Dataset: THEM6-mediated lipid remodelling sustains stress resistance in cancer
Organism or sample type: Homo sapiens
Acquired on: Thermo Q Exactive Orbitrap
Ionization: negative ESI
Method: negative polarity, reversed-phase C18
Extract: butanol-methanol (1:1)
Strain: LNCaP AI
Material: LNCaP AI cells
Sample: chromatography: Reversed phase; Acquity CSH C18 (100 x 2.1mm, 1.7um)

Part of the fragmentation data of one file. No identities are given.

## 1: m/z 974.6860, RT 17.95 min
* 96.9696 100
* 198.9198 18
* 216.9280 24
* 265.2178 16
* 659.2446 19
* 704.4810 20
* 774.4194 19

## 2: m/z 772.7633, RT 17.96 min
* 96.9695 100
* 176.9367 60
* 194.9476 22
* 216.9287 18
* 424.7953 19
* 442.8044 78
* 460.8195 85
* 466.7965 15
* 478.8275 69
* 494.0382 13
* 519.2894 13
* 540.7846 16
* 558.7936 16
* 576.8028 25

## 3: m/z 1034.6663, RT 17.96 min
* 73.9545 16
* 78.9589 42
* 96.9698 100
* 103.8828 18
* 170.9519 21
* 238.2073 18
* 322.9498 19
* 523.7847 21
* 544.7516 25
* 668.6878 31
* 722.7244 28

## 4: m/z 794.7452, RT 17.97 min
* 78.9590 29
* 96.9696 100
* 176.9365 15
* 186.9182 13
* 194.9466 16
* 198.9179 51
* 216.9289 52
* 442.8039 20
* 464.7903 52
* 490.5470 13
* 526.7453 66
* 544.7585 80
* 562.7668 49
* 580.7788 51

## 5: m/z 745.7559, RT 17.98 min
* 78.9590 12
* 93.0151 6
* 96.9696 100
* 147.8792 7
* 176.9365 15
* 194.9467 14
* 198.9181 42
* 216.9292 25
* 554.6130 8

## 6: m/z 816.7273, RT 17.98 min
* 62.9969 11
* 72.9361 10
* 78.9590 15
* 96.9699 100
* 198.9181 25
* 216.9291 22
* 512.5332 16
* 566.7388 20
* 584.7528 31
* 602.7606 26
* 704.2861 19

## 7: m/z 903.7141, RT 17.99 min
* 78.9587 18
* 96.9697 100
* 176.9365 21
* 198.9189 42
* 216.9283 21
* 270.8290 12
* 329.2969 12
* 414.8253 12
* 561.2775 12
* 631.7609 13

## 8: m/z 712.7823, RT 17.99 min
* 62.9479 10
* 78.9589 14
* 96.9699 100
* 100.9467 10
* 176.9366 49
* 182.1282 11
* 185.1828 11
* 193.0049 10
* 194.9470 62
* 232.2325 10
* 375.1990 11
* 410.6565 10

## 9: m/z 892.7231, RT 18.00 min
* 78.9591 27
* 96.9696 100
* 176.9365 22
* 194.9465 61
* 198.9181 34
* 216.9286 37
* 220.0379 19
* 526.7446 24
* 544.7599 29
* 562.7731 62
* 580.7781 31
* 598.7892 62
* 624.3514 19
* 707.9828 18

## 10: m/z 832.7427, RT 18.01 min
* 96.9697 94
* 101.0084 14
* 176.9359 100
* 194.9462 85
* 216.9281 26
* 435.5264 17
* 608.1672 19
* 621.3074 18

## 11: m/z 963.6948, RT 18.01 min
* 96.9697 100
* 145.1797 16
* 176.9357 26
* 194.9472 16
* 216.9283 29
* 265.9327 17
* 309.2588 16
* 380.0034 16
* 420.9008 17
* 502.3938 17
* 541.2810 15
* 556.8914 18
* 567.7759 17

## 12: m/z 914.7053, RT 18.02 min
* 71.9927 9
* 78.9589 11
* 91.0161 9
* 96.9697 100
* 194.9468 10
* 198.9180 42
* 216.9275 14
* 341.2620 9
* 429.9851 10
* 566.7389 44
* 584.7484 13
* 602.1580 11
* 602.7616 15

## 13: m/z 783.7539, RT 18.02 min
* 78.9588 11
* 96.9697 100
* 176.9363 31
* 194.9474 36
* 198.9174 10
* 216.9284 16
* 315.7665 9
* 351.4005 9
* 571.8853 8
* 751.3003 9

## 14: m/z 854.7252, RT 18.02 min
* 78.9588 15
* 96.9696 100
* 176.9360 19
* 194.9469 13
* 198.9189 19
* 208.0139 10
* 216.9286 20
* 295.7424 11
* 402.7897 10

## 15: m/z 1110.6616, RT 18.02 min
* 78.9588 49
* 96.9697 57
* 140.0707 30
* 194.9469 57
* 216.9292 43
* 352.2805 29
* 564.7412 35
* 614.6138 33
* 660.7538 37
* 705.7800 42
* 709.7483 50
* 718.7565 100

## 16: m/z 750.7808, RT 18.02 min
* 75.9629 15
* 96.9696 100
* 134.8578 19
* 176.9355 27
* 194.9466 86
* 216.8234 17
* 216.9289 35
* 318.8786 22
* 337.1761 21
* 420.8265 73
* 438.8362 22
* 456.8470 90
* 567.9136 18

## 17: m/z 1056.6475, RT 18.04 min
* 78.9586 76
* 154.0082 86
* 214.2411 76
* 259.8326 71
* 339.7843 68
* 367.6622 73
* 536.4893 100
* 788.6499 91
* 966.9937 83

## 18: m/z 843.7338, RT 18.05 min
* 78.9589 17
* 90.9391 15
* 96.9701 100
* 176.9361 73
* 194.9472 55
* 198.9185 17
* 214.1759 19
* 216.9283 57
* 217.2135 16
* 318.1970 18
* 546.6620 15
* 754.7889 19

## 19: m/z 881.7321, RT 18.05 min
* 96.9696 100
* 176.9363 31
* 194.9462 68
* 277.9159 12
* 298.7531 14
* 538.6262 14
* 588.5229 16
* 845.4272 16
* 856.7925 17
* 866.1760 20

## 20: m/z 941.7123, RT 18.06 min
* 96.9698 100
* 176.9354 21
* 193.1960 12
* 194.9477 25
* 198.9178 26
* 216.9282 26
* 358.8447 12
* 931.6592 16

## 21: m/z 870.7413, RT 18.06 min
* 96.9698 70
* 99.9724 16
* 176.9362 79
* 194.9470 100
* 198.9193 18
* 303.8365 16
* 460.8170 26
* 472.9636 16
* 478.8286 29
* 576.8076 61
* 733.2100 16

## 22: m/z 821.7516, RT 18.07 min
* 84.8764 13
* 92.9107 12
* 96.9696 100
* 176.9355 88
* 180.9927 17
* 194.9467 81
* 718.6548 14

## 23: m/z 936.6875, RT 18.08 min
* 78.9590 35
* 96.9698 100
* 109.1267 20
* 112.8442 20
* 439.7317 25
* 494.1945 21
* 540.5172 23
* 650.6729 37
* 668.6849 34
* 686.6979 44

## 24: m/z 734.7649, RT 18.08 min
* 78.9586 13
* 96.9696 100
* 111.9653 9
* 149.1872 10
* 167.0875 9
* 176.9363 46
* 194.9471 39
* 198.9179 18
* 216.9286 37
* 242.1550 10
* 330.6913 9
* 404.8311 10
* 433.9843 11
* 540.3275 10

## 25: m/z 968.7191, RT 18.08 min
* 96.9695 70
* 104.9777 19
* 131.9165 19
* 176.9371 63
* 194.9470 100
* 401.1338 20
* 530.7199 20
* 576.8037 36

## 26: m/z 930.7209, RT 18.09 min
* 81.9552 16
* 96.9697 100
* 176.9362 65
* 194.9469 100
* 198.9179 17
* 206.9154 18
* 216.9282 32
* 605.0809 21
* 647.2154 19

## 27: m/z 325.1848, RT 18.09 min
* 51.0584 1
* 91.1275 1
* 170.9706 1
* 325.1848 100

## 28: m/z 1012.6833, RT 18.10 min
* 78.9586 24
* 96.9698 100
* 194.9471 38
* 371.9481 26
* 566.7392 32
* 584.7473 83
* 620.7746 85
* 718.7542 36

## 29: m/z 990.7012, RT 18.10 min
* 73.0620 9
* 79.0868 10
* 84.1067 9
* 96.9698 87
* 176.9364 44
* 194.9467 48
* 198.9185 16
* 216.9294 15
* 540.3547 11
* 544.7542 44
* 562.7681 17
* 580.7765 19
* 598.7896 100
* 743.4595 13

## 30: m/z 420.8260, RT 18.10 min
* 55.0417 38
* 68.8987 46
* 79.9173 39
* 80.9650 100
* 202.0974 50

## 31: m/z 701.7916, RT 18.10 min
* 96.9698 100
* 176.9363 50
* 194.9470 65
* 216.9276 12
* 442.3489 8
* 450.2810 7
* 456.8407 8
* 528.6031 7

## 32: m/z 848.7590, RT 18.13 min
* 87.9506 12
* 96.9698 17
* 149.0369 13
* 176.9360 28
* 194.9470 62
* 220.0607 12
* 229.8182 13
* 259.9954 13
* 420.8246 30
* 438.8355 21
* 456.8474 100

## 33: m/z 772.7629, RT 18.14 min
* 96.9698 65
* 176.9359 36
* 194.9469 42
* 216.9280 12
* 300.8698 9
* 424.7985 53
* 442.8083 100
* 460.8195 89
* 478.8310 83
* 522.7768 30
* 540.7864 13
* 558.7949 30
* 576.8073 12
* 643.9514 9

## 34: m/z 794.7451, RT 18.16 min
* 96.9697 74
* 176.9366 21
* 194.9462 19
* 198.9172 17
* 216.9284 19
* 442.8037 20
* 464.7927 20
* 482.8027 20
* 526.7484 100
* 544.7566 98
* 562.7632 55
* 580.7797 52
* 598.7865 21
* 792.6538 16

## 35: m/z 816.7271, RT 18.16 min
* 78.9589 37
* 96.9697 100
* 127.1284 18
* 127.9760 19
* 176.9347 22
* 198.9183 39
* 221.2176 24
* 280.7923 23
* 466.7991 22
* 486.8471 22
* 548.7256 25
* 566.7363 42
* 584.7481 29

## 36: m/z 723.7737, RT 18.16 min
* 63.9318 7
* 69.9383 7
* 78.9587 9
* 96.9698 100
* 149.1039 9
* 176.9362 48
* 194.9472 36
* 268.7297 10
* 272.2442 9
* 374.2449 8
* 534.1249 8

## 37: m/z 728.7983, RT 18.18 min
* 96.9697 18
* 194.9465 39
* 216.9294 11
* 246.8723 10
* 289.1318 11
* 318.8780 46
* 336.8886 100
* 434.8655 26
* 558.7531 11
* 599.8637 12

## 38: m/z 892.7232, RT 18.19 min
* 78.9585 23
* 96.9698 100
* 194.9464 33
* 198.9187 26
* 216.9293 25
* 464.7918 29
* 482.7971 17
* 524.8087 18
* 526.7453 20
* 544.7565 67
* 562.7683 25
* 580.7789 34
* 598.7853 77
* 889.5101 23

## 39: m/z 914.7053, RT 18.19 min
* 68.9335 11
* 78.9588 31
* 96.9695 100
* 108.1336 13
* 176.9369 18
* 194.9463 23
* 198.9179 28
* 566.7397 67
* 584.7495 28
* 602.7634 24
* 620.7715 25
* 664.7160 19
* 700.7437 19

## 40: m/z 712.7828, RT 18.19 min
* 78.9588 9
* 96.9697 100
* 126.9590 9
* 145.0324 9
* 171.1517 10
* 175.9264 9
* 176.9364 36
* 183.0322 10
* 194.9473 58
* 198.9183 11
* 216.9287 10
* 401.1169 9
* 501.5065 10
* 641.5901 10

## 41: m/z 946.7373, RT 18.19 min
* 96.9696 37
* 194.9477 27
* 258.1158 18
* 456.8470 100

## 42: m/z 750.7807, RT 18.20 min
* 78.9588 6
* 96.9697 20
* 176.9365 13
* 194.9474 21
* 198.9173 5
* 216.9291 21
* 318.8770 16
* 336.8871 15
* 340.8579 6
* 402.8140 16
* 420.8261 60
* 438.8356 49
* 456.8478 100
* 537.7506 4

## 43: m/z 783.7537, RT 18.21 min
* 78.9589 23
* 96.9701 100
* 176.9370 34
* 191.0488 14
* 194.9467 19
* 239.1689 13
* 275.9504 18
* 386.0858 16
* 547.5612 18
* 585.4235 18

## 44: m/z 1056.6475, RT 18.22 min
* 78.9588 100
* 96.9696 73
* 194.9463 71
* 292.7274 75
* 295.2215 80
* 419.2844 66
* 453.9653 66

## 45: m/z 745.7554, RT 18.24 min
* 58.9833 9
* 78.9588 21
* 96.9699 100
* 148.1708 11
* 176.9358 17
* 194.9467 20
* 198.9180 21
* 216.9294 14
* 242.1628 10
* 268.7487 10
* 437.2303 10
* 442.2675 11
* 450.7078 10

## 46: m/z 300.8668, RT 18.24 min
* 63.0586 6
* 78.9589 100
* 81.9497 5
* 155.9534 7
* 164.8347 6
* 180.9077 35
* 202.9331 26

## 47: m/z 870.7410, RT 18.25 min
* 96.9699 34
* 176.9365 31
* 194.9473 58
* 318.8788 20
* 329.2797 17
* 442.8062 78
* 460.8163 33
* 478.8295 100
* 558.7955 27
* 576.8039 95

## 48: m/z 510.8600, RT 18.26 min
* 175.2159 6
* 198.9180 9
* 216.9287 100
* 287.8747 6
* 314.9071 29

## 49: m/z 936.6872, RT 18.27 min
* 78.9589 40
* 96.9696 48
* 112.0879 23
* 184.0848 27
* 295.8543 23
* 305.2495 23
* 311.2200 23
* 326.7157 23
* 348.1317 35
* 378.2398 23
* 506.8961 26
* 686.6998 100

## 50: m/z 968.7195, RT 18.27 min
* 96.9698 26
* 138.8563 21
* 176.9361 29
* 194.9464 54
* 203.1916 25
* 240.8693 24
* 442.8072 24
* 501.7677 31
* 522.7747 23
* 576.8040 100
* 841.1524 27

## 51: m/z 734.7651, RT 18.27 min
* 78.9588 16
* 96.9696 100
* 129.9086 9
* 176.9366 23
* 192.8624 9
* 194.9465 37
* 198.9185 22
* 216.9277 19
* 325.2410 11
* 392.1945 11
* 412.2274 11

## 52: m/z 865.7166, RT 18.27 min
* 96.9697 100
* 216.9282 58
* 261.8471 46
* 292.1759 42
* 326.6807 53
* 634.6332 64

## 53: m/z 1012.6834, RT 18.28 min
* 96.9698 47
* 176.9346 33
* 327.7844 36
* 337.0106 45
* 338.4125 36
* 358.7769 40
* 445.4312 36
* 512.2217 36
* 540.5391 39
* 547.4722 31
* 566.7328 100
* 646.6967 42
* 700.7367 45

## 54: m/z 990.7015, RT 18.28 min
* 79.8926 19
* 87.9038 18
* 96.9696 41
* 101.9703 18
* 147.8872 17
* 176.9367 25
* 194.9472 25
* 562.7723 29
* 580.7753 29
* 582.1437 25
* 598.7864 100

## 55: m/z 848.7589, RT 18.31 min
* 176.9369 10
* 194.9466 38
* 210.9735 10
* 336.8865 10
* 420.8275 38
* 438.8384 19
* 456.8477 100
* 601.9625 11

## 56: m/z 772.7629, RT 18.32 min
* 78.9593 8
* 96.9697 55
* 108.8896 9
* 150.8825 9
* 176.9363 11
* 194.9469 40
* 424.7979 45
* 442.8086 100
* 460.8181 59
* 478.8272 54
* 522.7769 10
* 576.8072 14

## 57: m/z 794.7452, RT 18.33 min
* 96.9697 100
* 157.8735 13
* 176.9362 24
* 184.0051 12
* 194.9469 15
* 198.9183 16
* 216.9295 25
* 247.2752 12
* 258.2929 12
* 442.8121 22
* 526.7479 56
* 544.7560 51
* 562.7655 29
* 580.7764 28

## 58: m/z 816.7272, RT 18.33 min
* 78.9588 29
* 96.9696 100
* 283.1716 16
* 584.7480 23
* 637.8469 17

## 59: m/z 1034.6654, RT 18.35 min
* 80.9953 58
* 96.9696 100
* 153.8542 71
* 182.7959 65
* 194.9492 75
* 218.1123 63
* 537.7601 74
* 673.5051 70
* 721.9514 77
* 722.7147 82
* 745.3264 86

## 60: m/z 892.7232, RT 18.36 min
* 78.9587 39
* 96.9696 98
* 163.0025 21
* 176.9357 44
* 194.0437 21
* 194.9473 46
* 198.9192 25
* 327.8415 24
* 544.7568 94
* 562.7618 31
* 580.7730 38
* 598.7885 100

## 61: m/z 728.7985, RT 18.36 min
* 96.9699 10
* 169.1547 9
* 176.9364 13
* 194.9473 17
* 300.8666 15
* 318.8763 41
* 336.8878 100
* 394.9705 8
* 406.1147 10
* 434.8636 19
* 457.4835 9
* 471.1375 8
* 525.0122 9
* 554.6273 8

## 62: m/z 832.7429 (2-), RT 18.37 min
* 176.9363 93
* 194.9472 65
* 198.9183 39
* 216.9285 71
* 343.7825 40
* 378.0269 41
* 635.7874 45
* 828.6459 51
* 980.6404 100
* 1080.1597 46
* 1391.7876 47
* 1459.6290 54
* 1599.9102 52
* 1638.8005 53

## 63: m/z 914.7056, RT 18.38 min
* 78.9589 21
* 96.9696 100
* 194.9475 25
* 198.9189 33
* 206.9120 22
* 339.9419 20
* 343.6908 19
* 527.0824 27
* 527.1672 24
* 530.6392 21
* 566.7418 64
* 584.7424 40
* 602.7592 27
* 825.6935 25

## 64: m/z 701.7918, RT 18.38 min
* 65.9466 13
* 96.9697 100
* 165.1344 17
* 176.9366 34
* 194.9473 61
* 306.0797 17
* 316.0253 20
* 337.2617 17
* 560.2937 17

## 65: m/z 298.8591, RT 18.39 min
* 223.1049 100
* 252.2458 90
* 262.9089 97
* 263.1283 93

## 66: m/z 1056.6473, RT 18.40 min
* 73.6982 52
* 75.3860 57
* 79.6851 58
* 87.0138 52
* 89.8178 52
* 96.9699 89
* 131.3107 56
* 180.7711 59
* 239.7106 59
* 708.6817 100

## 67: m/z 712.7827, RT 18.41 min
* 67.9691 12
* 78.9589 12
* 96.9698 100
* 176.9364 69
* 186.0971 14
* 194.9468 69
* 223.9626 18
* 284.7228 16
* 286.8989 14
* 314.7316 13
* 439.7503 17
* 525.6776 14
* 537.7878 15

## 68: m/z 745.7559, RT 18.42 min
* 78.9588 29
* 96.9699 100
* 117.9179 15
* 176.9362 21
* 194.9478 18
* 198.9190 36
* 200.0011 16
* 216.9290 17
* 463.3095 15
* 543.0157 17

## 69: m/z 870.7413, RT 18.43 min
* 73.9082 22
* 78.9585 34
* 80.0496 24
* 90.0377 29
* 95.9632 23
* 96.9697 50
* 194.9476 45
* 234.9219 25
* 442.8056 92
* 460.8208 47
* 478.8254 39
* 508.8520 32
* 540.5998 27
* 576.8046 100

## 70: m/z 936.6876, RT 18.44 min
* 96.9695 100
* 122.8660 40
* 130.8689 46
* 481.3684 41
* 609.4844 46
* 650.6779 77
* 702.6931 46

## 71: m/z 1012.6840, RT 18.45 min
* 96.9698 100
* 145.9263 38
* 175.1122 40
* 180.8687 43
* 962.5095 51

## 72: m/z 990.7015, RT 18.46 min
* 96.9701 39
* 156.1584 28
* 598.7872 100
* 601.9503 26
* 688.7895 28
* 707.3452 30
* 826.4030 38
* 962.8408 26

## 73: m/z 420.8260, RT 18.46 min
* 60.0576 80
* 71.0095 100
* 93.0426 93
* 249.0700 99

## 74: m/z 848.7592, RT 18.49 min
* 86.8992 16
* 96.9695 30
* 172.1111 18
* 176.9363 21
* 194.9466 38
* 202.1539 18
* 300.0539 18
* 329.0419 18
* 331.3372 18
* 340.3739 21
* 438.8396 23
* 456.8457 100
* 599.9963 20

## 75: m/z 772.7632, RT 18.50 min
* 96.9698 58
* 156.0890 15
* 176.9364 24
* 194.9473 47
* 216.9265 14
* 245.1457 12
* 245.9637 13
* 374.3321 15
* 424.7950 54
* 442.8053 100
* 460.8166 75
* 478.8273 62
* 540.7819 19
* 576.8061 18

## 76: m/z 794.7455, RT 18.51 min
* 96.9696 100
* 194.9457 24
* 351.2929 22
* 365.0850 26
* 526.7453 35
* 528.2930 23
* 542.5601 24
* 544.7584 91
* 562.7643 39

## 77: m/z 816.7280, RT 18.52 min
* 96.9696 100
* 138.0195 49
* 566.7452 66
* 584.7445 82
* 603.8428 53
* 707.9287 59
* 744.4672 63

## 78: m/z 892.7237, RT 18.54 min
* 96.9698 41
* 137.9145 18
* 162.0771 20
* 198.9183 22
* 544.7559 100

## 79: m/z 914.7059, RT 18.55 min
* 96.9695 100
* 115.8842 63
* 117.9845 68
* 139.8864 72
* 153.9450 67
* 194.9465 73
* 376.0152 75
* 664.7076 75
* 822.9114 69
* 840.3885 76

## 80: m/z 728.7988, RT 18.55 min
* 71.9044 13
* 96.9701 14
* 99.0376 11
* 194.9464 13
* 285.2875 14
* 318.8780 46
* 336.8870 100
* 434.8665 18
* 612.3633 13
* 663.5168 14
* 724.1402 14

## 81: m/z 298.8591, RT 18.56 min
* 55.5382 71
* 66.4268 75
* 69.6102 83
* 94.6757 100
* 192.5097 88

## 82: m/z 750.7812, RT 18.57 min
* 54.0494 6
* 85.0997 6
* 96.9696 28
* 136.8299 8
* 194.9472 15
* 216.9285 17
* 318.8770 10
* 369.9079 9
* 402.8121 10
* 420.8287 50
* 438.8374 42
* 456.8484 100
* 679.1640 8

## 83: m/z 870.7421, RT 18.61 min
* 90.0355 45
* 96.9696 100
* 176.9361 88
* 442.8143 59
* 449.7249 64
* 460.8220 85
* 478.8276 83
* 576.8085 71

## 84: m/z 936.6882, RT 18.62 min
* 92.1165 99
* 208.9712 85
* 394.9859 90
* 442.1528 86
* 668.6896 98
* 686.7130 100
* 706.0460 89

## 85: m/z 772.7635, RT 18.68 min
* 96.9697 83
* 124.0713 17
* 145.9132 18
* 155.8360 20
* 223.9793 17
* 312.3331 16
* 393.3507 19
* 424.7967 80
* 442.8071 100
* 460.7518 20
* 460.8135 57
* 478.8289 72
* 522.7781 27
* 614.6746 20

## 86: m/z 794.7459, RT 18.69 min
* 79.9135 40
* 96.9697 100
* 293.9529 44
* 332.1961 40
* 526.7429 49
* 544.7571 78
* 683.9364 49
* 775.8702 50

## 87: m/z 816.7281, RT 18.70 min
* 96.9694 100
* 126.9913 64
* 138.9484 73
* 433.7878 73

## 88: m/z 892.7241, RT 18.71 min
* 74.8826 39
* 96.9696 100
* 122.8545 52
* 226.8563 51
* 269.2086 51
* 311.9126 59
* 580.7741 67
* 598.7902 71

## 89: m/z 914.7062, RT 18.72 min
* 82.0101 69
* 86.0996 99
* 96.9694 100
* 150.1629 87
* 185.1062 76
* 234.9807 91

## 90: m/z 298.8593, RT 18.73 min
* 56.0641 72
* 71.1207 79
* 80.1801 78
* 97.4314 98
* 141.9448 100
* 146.7528 93
* 149.0834 86

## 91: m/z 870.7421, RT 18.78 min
* 96.9700 100
* 138.9739 63
* 185.8010 59
* 220.9923 57
* 460.8229 65
* 522.7753 58
* 576.8175 66
* 679.3678 70
* 719.9908 62
